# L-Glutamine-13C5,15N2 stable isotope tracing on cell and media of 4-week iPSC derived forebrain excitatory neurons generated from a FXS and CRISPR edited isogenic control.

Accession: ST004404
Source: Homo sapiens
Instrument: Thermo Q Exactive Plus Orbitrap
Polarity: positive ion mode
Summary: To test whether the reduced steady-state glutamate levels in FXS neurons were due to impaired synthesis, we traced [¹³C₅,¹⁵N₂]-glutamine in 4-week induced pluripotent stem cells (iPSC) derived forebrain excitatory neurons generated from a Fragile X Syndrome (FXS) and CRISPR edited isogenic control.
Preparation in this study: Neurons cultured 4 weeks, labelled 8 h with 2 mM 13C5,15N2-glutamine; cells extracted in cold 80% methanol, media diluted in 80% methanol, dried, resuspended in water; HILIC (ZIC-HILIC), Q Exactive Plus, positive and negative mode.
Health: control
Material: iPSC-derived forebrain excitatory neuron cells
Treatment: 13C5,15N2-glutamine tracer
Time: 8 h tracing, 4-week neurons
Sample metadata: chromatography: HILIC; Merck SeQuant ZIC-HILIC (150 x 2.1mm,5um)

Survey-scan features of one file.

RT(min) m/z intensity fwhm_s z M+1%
11.64 211.108 3.5e4 10 - -
11.64 98.080 3.2e4 12 - -
11.66 139.018 7.2e5 33 1 6
11.66 161.999 6.5e4 84 - -
11.66 582.273 4.0e4 19 - -
11.66 183.113 3.4e4 12 - -
11.69 191.139 3.1e5 39 - -
11.69 219.134 7.5e4 32 - -
11.69 120.102 5.0e4 66 - -
11.69 191.093 4.1e4 19 - -
11.69 150.066 4.0e4 22 - -
11.69 297.960 3.9e4 9 - -
11.69 87.045 3.8e4 13 - -
11.69 326.280 3.7e4 52 - -
11.69 141.077 3.5e4 28 - -
11.71 189.135 6.0e4 16 - -
11.71 235.081 4.6e4 25 - -
11.71 129.055 4.5e4 57 - -
11.71 215.158 4.0e4 32 - -
11.71 314.269 3.9e4 19 - -
11.71 254.175 3.9e4 41 - -
11.71 194.154 3.5e4 23 - -
11.71 242.999 3.3e4 28 - -
11.71 234.149 3.2e4 16 - -
11.71 74.100 3.1e4 16 - -
11.74 157.170 8.4e4 58 - -
11.74 203.956 7.7e4 85 - -
11.74 183.029 3.6e4 19 - -
11.74 163.087 3.2e4 14 - -
11.76 139.123 8.2e5 59 - -
11.76 170.093 5.8e4 35 - -
11.76 157.989 5.0e4 74 - -
11.76 114.105 4.3e4 13 - -
11.76 383.218 4.2e4 22 - -
11.76 133.076 3.6e4 12 - -
11.76 160.965 3.4e4 12 - -
11.76 183.102 3.0e4 10 - -
11.79 147.113 8.2e5 16 - -
11.79 75.094 6.5e4 149 - -
11.81 153.091 4.3e4 23 - -
11.81 193.109 4.1e4 28 - -
11.81 164.107 3.7e4 14 - -
11.81 185.184 3.7e4 23 - -
11.83 160.901 5.2e4 36 - -
11.83 126.078 4.5e4 22 - -
11.83 170.129 3.2e4 14 - -
11.86 197.009 9.5e4 84 - -
11.86 195.975 6.3e4 85 - -
11.86 142.142 3.8e4 39 - -
11.86 192.102 3.2e4 7 - -
11.88 108.045 4.2e4 62 - -
11.88 123.117 3.9e4 13 - -
11.91 250.892 5.3e4 52 - -
11.91 266.080 5.0e4 27 - -
11.91 129.139 4.8e4 70 - -
11.91 375.937 3.9e4 26 - -
11.91 199.015 3.5e4 59 - -
11.93 226.937 1.1e5 85 - -
11.93 353.192 1.1e5 22 - -
11.93 234.918 9.9e4 84 - -
11.95 137.984 1.4e5 90 - -
11.95 181.031 9.7e4 85 - -
11.95 202.918 7.4e4 82 - -
11.95 280.162 5.9e4 172 - -
11.95 105.034 3.8e4 20 - -
11.95 272.186 3.6e4 12 - -
11.95 207.124 2.8e4 16 - -
11.98 139.018 7.4e5 17 - -
11.98 142.098 6.1e4 184 - -
11.98 309.227 5.1e4 9 - -
11.98 177.114 4.4e4 36 - -
11.98 99.100 3.6e4 19 - -
12.00 186.944 2.8e5 84 1 17
12.00 120.973 2.4e5 88 - -
12.00 202.922 1.1e5 81 - -
12.00 292.908 6.5e4 77 - -
12.00 374.903 6.3e4 80 - -
12.00 170.097 5.5e4 87 - -
12.00 275.091 4.7e4 45 - -
12.00 135.117 3.9e4 14 - -
12.03 139.123 7.8e5 16 - -
12.03 269.211 7.3e4 137 - -
12.03 274.910 5.6e4 78 - -
12.03 314.269 4.9e4 13 - -
12.03 279.101 4.3e4 16 - -
12.05 97.077 6.1e5 112 - -
12.05 156.991 9.3e4 247 - -
12.05 219.989 7.1e4 80 - -
12.05 208.170 5.4e4 78 - -
12.05 181.097 5.4e4 59 - -
12.05 193.109 4.9e4 16 - -
12.05 135.067 4.9e4 40 - -
12.05 167.107 4.7e4 48 - -
12.05 133.076 4.6e4 14 - -
12.05 111.075 3.2e4 12 - -
12.07 144.928 3.5e5 88 - -
12.07 221.024 6.6e4 80 - -
12.07 113.060 6.0e4 51 - -
12.07 85.040 5.4e4 29 - -
12.07 280.169 5.3e4 17 - -
